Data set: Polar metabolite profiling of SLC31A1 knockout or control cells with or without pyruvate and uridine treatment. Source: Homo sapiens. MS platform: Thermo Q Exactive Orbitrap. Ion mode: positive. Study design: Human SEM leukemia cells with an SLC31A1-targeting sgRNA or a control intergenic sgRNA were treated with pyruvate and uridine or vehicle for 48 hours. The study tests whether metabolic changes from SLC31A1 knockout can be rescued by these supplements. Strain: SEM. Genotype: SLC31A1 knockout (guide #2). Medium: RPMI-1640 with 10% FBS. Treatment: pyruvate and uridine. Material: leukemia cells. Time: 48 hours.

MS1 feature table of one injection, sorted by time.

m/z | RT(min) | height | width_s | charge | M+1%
384.102 | 8.29 | 1.2e5 | 12 | - | -
314.084 | 8.29 | 9.9e4 | 9 | - | -
401.068 | 8.29 | 9.3e4 | 43 | - | -
286.103 | 8.29 | 7.5e4 | 10 | - | -
294.117 | 8.29 | 7.4e4 | 13 | - | -
143.995 | 8.29 | 7.4e4 | 9 | - | -
259.140 | 8.29 | 7.2e4 | 10 | - | -
458.085 | 8.29 | 6.8e4 | 15 | - | -
402.113 | 8.29 | 6.8e4 | 22 | - | -
202.090 | 8.29 | 6.7e4 | 10 | - | -
204.070 | 8.32 | 3.1e5 | 12 | - | -
347.057 | 8.32 | 2.7e5 | 21 | - | -
128.034 | 8.32 | 1.6e5 | 43 | - | -
456.070 | 8.32 | 1.3e5 | 40 | - | -
404.128 | 8.32 | 1.3e5 | 60 | - | -
295.102 | 8.32 | 8.3e4 | 25 | - | -
263.124 | 8.32 | 6.6e4 | 22 | - | -
372.091 | 8.32 | 6.2e4 | 13 | - | -
231.047 | 8.34 | 2.6e5 | 9 | - | -
405.099 | 8.34 | 2.4e5 | 24 | - | -
344.107 | 8.34 | 1.6e5 | 12 | - | -
349.123 | 8.34 | 1.4e5 | 15 | - | -
348.139 | 8.34 | 1.3e5 | 18 | - | -
225.048 | 8.34 | 1.1e5 | 10 | - | -
314.097 | 8.34 | 1.0e5 | 16 | - | -
222.116 | 8.34 | 7.5e4 | 16 | - | -
293.115 | 8.34 | 6.9e4 | 7 | - | -
135.055 | 8.34 | 5.1e4 | 15 | - | -
584.144 | 8.37 | 1.8e5 | 13 | - | -
338.097 | 8.37 | 1.6e5 | 22 | - | -
197.056 | 8.37 | 1.4e5 | 18 | - | -
205.118 | 8.37 | 1.1e5 | 10 | - | -
628.130 | 8.37 | 1.0e5 | 16 | - | -
170.045 | 8.37 | 9.3e4 | 66 | - | -
346.123 | 8.37 | 9.3e4 | 9 | - | -
311.108 | 8.37 | 8.8e4 | 12 | - | -
274.056 | 8.39 | 1.3e5 | 13 | - | -
346.112 | 8.39 | 1.2e5 | 40 | - | -
310.124 | 8.39 | 7.5e4 | 6 | - | -
391.097 | 8.39 | 7.1e4 | 15 | - | -
319.063 | 8.42 | 2.3e5 | 18 | - | -
274.092 | 8.42 | 2.2e5 | 24 | - | -
292.102 | 8.42 | 2.1e5 | 79 | - | -
398.127 | 8.42 | 1.6e5 | 83 | - | -
332.096 | 8.42 | 1.4e5 | 39 | - | -
333.059 | 8.42 | 1.3e5 | 10 | - | -
595.113 | 8.42 | 1.3e5 | 16 | - | -
401.212 | 8.42 | 9.4e4 | 24 | - | -
373.074 | 8.42 | 9.3e4 | 40 | - | -
435.116 | 8.42 | 8.5e4 | 13 | - | -
107.065 | 8.44 | 4.3e5 | 10 | - | -
132.059 | 8.44 | 3.4e5 | 16 | - | -
196.073 | 8.44 | 3.1e5 | 22 | - | -
310.112 | 8.44 | 3.1e5 | 15 | - | -
394.104 | 8.44 | 3.0e5 | 19 | - | -
218.113 | 8.44 | 2.8e5 | 22 | - | -
512.160 | 8.44 | 2.3e5 | 12 | - | -
320.108 | 8.44 | 1.4e5 | 60 | - | -
412.144 | 8.44 | 1.2e5 | 10 | - | -
161.092 | 8.44 | 1.1e5 | 15 | - | -
328.103 | 8.44 | 1.1e5 | 13 | - | -
446.085 | 8.44 | 9.4e4 | 7 | - | -
431.057 | 8.44 | 8.9e4 | 9 | - | -
432.123 | 8.44 | 7.4e4 | 16 | - | -
530.172 | 8.44 | 6.9e4 | 12 | - | -
78.067 | 8.47 | 3.3e5 | 12 | - | -
196.064 | 8.47 | 1.7e5 | 13 | - | -
556.148 | 8.47 | 1.3e5 | 46 | - | -
255.109 | 8.47 | 9.4e4 | 18 | - | -
140.126 | 8.47 | 8.0e4 | 28 | - | -
385.051 | 8.47 | 7.8e4 | 7 | - | -
532.131 | 8.47 | 5.3e4 | 6 | - | -
524.160 | 8.49 | 2.9e5 | 13 | 1 | 21
363.069 | 8.49 | 2.4e5 | 10 | - | -
358.114 | 8.49 | 2.2e5 | 10 | - | -
322.123 | 8.49 | 1.5e5 | 7 | - | -
132.049 | 8.49 | 1.3e5 | 12 | - | -
182.165 | 8.49 | 9.8e4 | 39 | - | -
124.073 | 8.49 | 9.7e4 | 12 | - | -
356.071 | 8.49 | 7.9e4 | 13 | - | -
88.112 | 8.49 | 7.7e4 | 10 | - | -
351.139 | 8.49 | 6.2e4 | 6 | - | -
136.039 | 8.49 | 6.0e4 | 12 | - | -
133.063 | 8.52 | 3.4e5 | 12 | - | -
424.144 | 8.52 | 2.0e5 | 13 | - | -
394.132 | 8.52 | 1.8e5 | 15 | - | -
157.074 | 8.52 | 1.4e5 | 18 | - | -
332.146 | 8.52 | 1.3e5 | 16 | - | -
141.139 | 8.52 | 1.1e5 | 37 | - | -
410.072 | 8.52 | 9.9e4 | 16 | - | -
472.146 | 8.52 | 8.8e4 | 10 | - | -
510.144 | 8.52 | 8.5e4 | 15 | - | -
216.098 | 8.52 | 8.2e4 | 10 | - | -
159.186 | 8.52 | 8.0e4 | 24 | - | -
306.098 | 8.52 | 7.1e4 | 7 | - | -
211.019 | 8.52 | 7.1e4 | 10 | - | -
359.058 | 8.52 | 6.4e4 | 9 | - | -
180.113 | 8.52 | 5.9e4 | 9 | - | -
213.160 | 8.52 | 5.8e4 | 21 | - | -
293.086 | 8.54 | 4.5e5 | 34 | - | -
